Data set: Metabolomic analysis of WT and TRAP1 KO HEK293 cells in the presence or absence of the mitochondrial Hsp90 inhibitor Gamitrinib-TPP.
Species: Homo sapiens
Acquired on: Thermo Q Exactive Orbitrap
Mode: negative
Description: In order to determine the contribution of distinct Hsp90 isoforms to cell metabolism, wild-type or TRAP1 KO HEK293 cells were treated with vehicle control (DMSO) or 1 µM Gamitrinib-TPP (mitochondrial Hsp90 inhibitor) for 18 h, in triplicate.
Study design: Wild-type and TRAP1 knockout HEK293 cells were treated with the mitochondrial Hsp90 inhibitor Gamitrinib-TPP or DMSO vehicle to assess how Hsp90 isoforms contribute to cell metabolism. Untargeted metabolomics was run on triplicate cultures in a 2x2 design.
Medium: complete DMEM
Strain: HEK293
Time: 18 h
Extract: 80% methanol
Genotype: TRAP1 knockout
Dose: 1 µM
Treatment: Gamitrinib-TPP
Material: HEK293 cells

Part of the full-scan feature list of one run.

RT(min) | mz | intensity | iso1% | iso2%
0.33 | 141.017 | 4.4e6 | - | -
0.42 | 141.017 | 4.5e6 | - | -
0.46 | 89.025 | 2.3e6 | - | -
0.46 | 127.015 | 6.7e5 | - | -
0.62 | 141.017 | 4.7e6 | - | -
0.69 | 89.025 | 2.2e6 | - | -
0.97 | 141.017 | 5.1e6 | - | -
1.09 | 89.025 | 2.2e6 | - | -
1.13 | 115.077 | 5.7e5 | - | -
1.24 | 97.041 | 8.0e5 | - | -
1.31 | 141.017 | 5.5e6 | - | -
1.62 | 141.017 | 5.8e6 | - | -
1.62 | 89.025 | 2.2e6 | - | -
1.87 | 141.017 | 6.0e6 | - | -
2.00 | 127.015 | 7.0e5 | - | -
2.02 | 417.322 | 4.5e6 | 25 | 4
2.04 | 389.291 | 2.4e6 | 22 | 3
2.04 | 265.148 | 5.3e5 | 11 | 4
2.04 | 393.278 | 3.7e5 | 21 | 27
2.06 | 89.025 | 2.2e6 | - | -
2.06 | 473.218 | 7.7e5 | 29 | 6
2.14 | 144.965 | 1.4e6 | - | -
2.16 | 255.233 | 3.1e6 | 16 | 2
2.27 | 233.046 | 3.5e5 | - | -
2.29 | 257.176 | 9.4e5 | 16 | -
2.32 | 97.041 | 8.0e5 | - | -
2.34 | 199.171 | 7.6e5 | 13 | -
2.49 | 171.139 | 1.1e6 | 11 | -
2.51 | 141.017 | 6.5e6 | - | -
2.51 | 89.025 | 2.1e6 | - | -
2.60 | 157.123 | 1.2e6 | 9 | -
2.76 | 150.002 | 4.6e5 | 8 | 5
2.78 | 141.017 | 6.8e6 | - | -
2.91 | 89.024 | 2.1e6 | - | -
2.96 | 141.017 | 6.8e6 | - | -
2.96 | 89.025 | 2.1e6 | - | -
3.09 | 129.092 | 3.4e5 | - | -
3.16 | 166.994 | 1.2e6 | - | -
3.18 | 112.986 | 3.9e7 | 2 | 1
3.18 | 114.020 | 6.3e5 | - | -
3.18 | 197.963 | 4.5e5 | - | -
3.18 | 248.961 | 3.8e5 | - | -
3.18 | 226.979 | 3.2e5 | - | -
3.20 | 129.056 | 5.6e6 | - | -
3.20 | 194.989 | 4.3e5 | 6 | -
3.27 | 141.017 | 7.2e6 | - | -
3.31 | 156.991 | 5.4e5 | - | -
3.34 | 89.024 | 2.1e6 | - | -
3.34 | 101.061 | 3.3e5 | - | -
3.38 | 115.077 | 5.1e5 | - | -
3.40 | 141.017 | 6.9e6 | - | -
3.42 | 89.024 | 2.0e6 | - | -
3.42 | 130.059 | 3.6e5 | - | -
3.71 | 89.025 | 2.0e6 | - | -
4.03 | 141.017 | 6.9e6 | - | -
4.07 | 89.025 | 1.9e6 | - | -
4.23 | 168.067 | 9.3e5 | - | -
4.43 | 141.017 | 6.8e6 | - | -
4.43 | 168.067 | 1.9e6 | 9 | -
4.47 | 353.049 | 2.5e6 | 20 | 4
4.60 | 141.017 | 6.8e6 | - | -
4.67 | 115.040 | 1.6e6 | - | -
4.74 | 92.026 | 1.1e6 | - | -
4.74 | 97.041 | 8.1e5 | - | -
4.96 | 141.017 | 7.3e6 | - | -
5.23 | 169.992 | 5.6e5 | 6 | 4
5.25 | 126.002 | 3.9e5 | - | -
5.37 | 89.024 | 2.0e6 | - | -
5.41 | 190.054 | 1.2e6 | 8 | 4
5.48 | 141.017 | 7.9e6 | - | -
5.59 | 146.966 | 5.5e5 | - | -
5.68 | 89.025 | 1.9e6 | - | -
5.73 | 134.047 | 7.4e5 | 6 | -
5.77 | 141.017 | 8.3e6 | - | -
5.90 | 141.017 | 8.4e6 | - | -
5.95 | 89.024 | 2.1e6 | - | -
6.02 | 112.052 | 6.1e5 | - | -
6.22 | 141.017 | 9.1e6 | - | -
6.24 | 85.030 | 5.9e5 | 4 | -
6.39 | 156.991 | 5.5e5 | - | -
6.59 | 141.017 | 9.5e6 | - | -
6.77 | 192.034 | 5.6e6 | 6 | 5
6.77 | 89.025 | 2.1e6 | - | -
6.79 | 114.056 | 4.0e5 | 7 | -
6.81 | 156.991 | 5.5e5 | - | -
6.95 | 164.072 | 1.3e7 | - | -
7.05 | 246.075 | 1.3e6 | 13 | 2
7.05 | 130.087 | 6.3e5 | - | -
7.07 | 164.072 | 2.6e7 | 10 | -
7.07 | 147.045 | 4.1e5 | 12 | -
7.07 | 351.133 | 3.2e5 | 21 | -
7.18 | 132.012 | 9.5e5 | 4 | -
7.22 | 89.025 | 2.2e6 | - | -
7.26 | 92.025 | 5.4e5 | - | -
7.28 | 130.087 | 4.0e7 | 0 | -
7.30 | 131.091 | 2.8e6 | 3 | -
7.30 | 89.024 | 2.3e6 | - | -
7.37 | 218.103 | 1.3e7 | 10 | 1
7.37 | 281.099 | 6.0e5 | 11 | -
7.37 | 254.080 | 3.3e5 | 8 | 34
7.41 | 300.106 | 5.7e5 | 12 | -
7.43 | 92.025 | 6.1e5 | - | -
7.43 | 83.025 | 5.3e5 | - | -
7.45 | 89.024 | 2.3e6 | - | -
7.55 | 130.051 | 1.3e6 | 6 | -
7.64 | 212.090 | 1.6e6 | 10 | -
7.64 | 166.018 | 1.0e6 | 6 | 5
7.64 | 283.164 | 3.2e5 | 13 | -
7.68 | 181.051 | 6.4e5 | 11 | -
7.72 | 141.017 | 1.1e7 | - | -
7.74 | 156.991 | 5.7e5 | - | -
7.77 | 92.025 | 5.8e5 | - | -
7.77 | 83.025 | 5.2e5 | - | -
7.81 | 196.029 | 4.0e5 | - | -
7.88 | 89.024 | 2.9e6 | - | -
7.88 | 127.001 | 6.8e5 | - | -
7.99 | 203.083 | 2.6e6 | 11 | -
7.99 | 155.002 | 2.2e6 | - | -
7.99 | 129.056 | 4.7e5 | - | -
8.01 | 160.062 | 8.6e5 | 7 | -
8.03 | 230.047 | 8.8e5 | - | -
8.05 | 148.044 | 6.3e6 | 6 | 4
8.07 | 243.062 | 6.4e5 | 14 | -
8.07 | 89.021 | 4.1e5 | - | -
8.09 | 114.020 | 5.2e5 | - | -
8.11 | 89.024 | 6.1e7 | - | -
8.14 | 288.986 | 4.9e5 | - | -
8.14 | 129.056 | 4.6e5 | - | -
8.16 | 187.042 | 5.5e6 | 7 | 1
8.16 | 171.028 | 1.8e6 | 5 | 1
8.16 | 186.046 | 1.4e6 | 9 | 26
8.16 | 201.038 | 8.2e5 | 7 | -
8.16 | 92.025 | 5.1e5 | - | -
8.18 | 89.024 | 7.1e7 | 3 | 1
8.24 | 87.009 | 1.1e6 | - | -
8.24 | 89.028 | 4.0e5 | - | -
8.29 | 89.024 | 5.8e7 | - | -
8.38 | 146.966 | 6.2e5 | - | -
8.38 | 143.991 | 3.2e5 | - | -
8.40 | 141.017 | 1.1e7 | - | -
8.40 | 172.958 | 1.4e6 | - | -
8.40 | 151.026 | 7.5e5 | - | -
8.42 | 114.020 | 5.5e5 | - | -
8.44 | 146.966 | 6.6e5 | - | -
8.44 | 156.991 | 5.7e5 | - | -
8.44 | 223.020 | 4.8e5 | - | -
8.46 | 130.087 | 1.1e6 | - | -
8.51 | 89.024 | 1.0e7 | - | -
8.51 | 151.026 | 1.1e6 | 6 | -
8.51 | 198.075 | 7.0e5 | 8 | -
8.51 | 92.975 | 4.6e5 | - | -
8.53 | 117.075 | 7.2e5 | 10 | -
8.55 | 127.015 | 8.3e5 | - | -
8.59 | 151.061 | 4.8e5 | 7 | -
8.61 | 116.072 | 1.6e7 | 5 | -
8.61 | 156.991 | 5.5e5 | - | -
8.61 | 97.041 | 5.5e5 | - | -
8.65 | 114.056 | 6.5e6 | 6 | -
8.65 | 155.010 | 5.6e5 | - | -
8.67 | 130.087 | 1.3e6 | - | -
8.67 | 213.013 | 6.4e5 | 6 | -
8.70 | 128.035 | 8.3e7 | 6 | 1
8.70 | 361.063 | 3.5e5 | 12 | -
8.72 | 279.060 | 3.1e6 | 11 | -
8.72 | 87.009 | 1.2e6 | - | -
8.72 | 257.078 | 1.1e6 | 12 | 2
8.72 | 430.084 | 3.8e5 | 22 | -
8.74 | 155.010 | 8.0e5 | 7 | -
8.78 | 128.040 | 5.2e5 | - | -
8.78 | 150.017 | 4.2e5 | 7 | -
8.78 | 292.042 | 3.9e5 | 13 | -
8.82 | 210.038 | 1.9e6 | 9 | 1
8.84 | 114.020 | 6.2e5 | - | -
8.84 | 302.001 | 5.8e5 | - | -
8.84 | 92.975 | 5.1e5 | - | -
8.91 | 89.024 | 6.3e6 | - | -
8.91 | 127.001 | 8.0e5 | 5 | -
8.91 | 308.099 | 6.3e5 | 12 | 17
8.93 | 97.041 | 5.0e5 | - | -
9.00 | 156.991 | 5.9e5 | - | -
9.02 | 141.017 | 1.2e7 | - | -
9.04 | 101.024 | 7.9e5 | - | -
9.10 | 215.033 | 2.8e6 | 7 | 1
9.10 | 217.003 | 1.2e6 | - | -
9.10 | 201.026 | 1.2e6 | 12 | 2
9.12 | 116.035 | 7.0e5 | 5 | -
9.12 | 242.052 | 5.1e5 | 7 | -
9.12 | 228.049 | 4.2e5 | 8 | -
9.14 | 146.046 | 1.7e7 | 6 | 1
9.14 | 179.056 | 1.6e6 | 9 | 2
9.14 | 326.109 | 1.1e6 | 12 | 2
9.14 | 129.056 | 4.7e5 | - | -
9.16 | 217.030 | 8.8e5 | - | -
9.19 | 127.015 | 8.6e5 | - | -
9.19 | 157.037 | 6.0e5 | - | -
9.21 | 180.067 | 8.9e6 | - | -
9.21 | 89.025 | 5.0e6 | - | -
9.21 | 344.073 | 3.4e5 | 14 | -
9.23 | 262.070 | 8.9e5 | 12 | -
9.33 | 157.037 | 9.5e5 | 5 | -
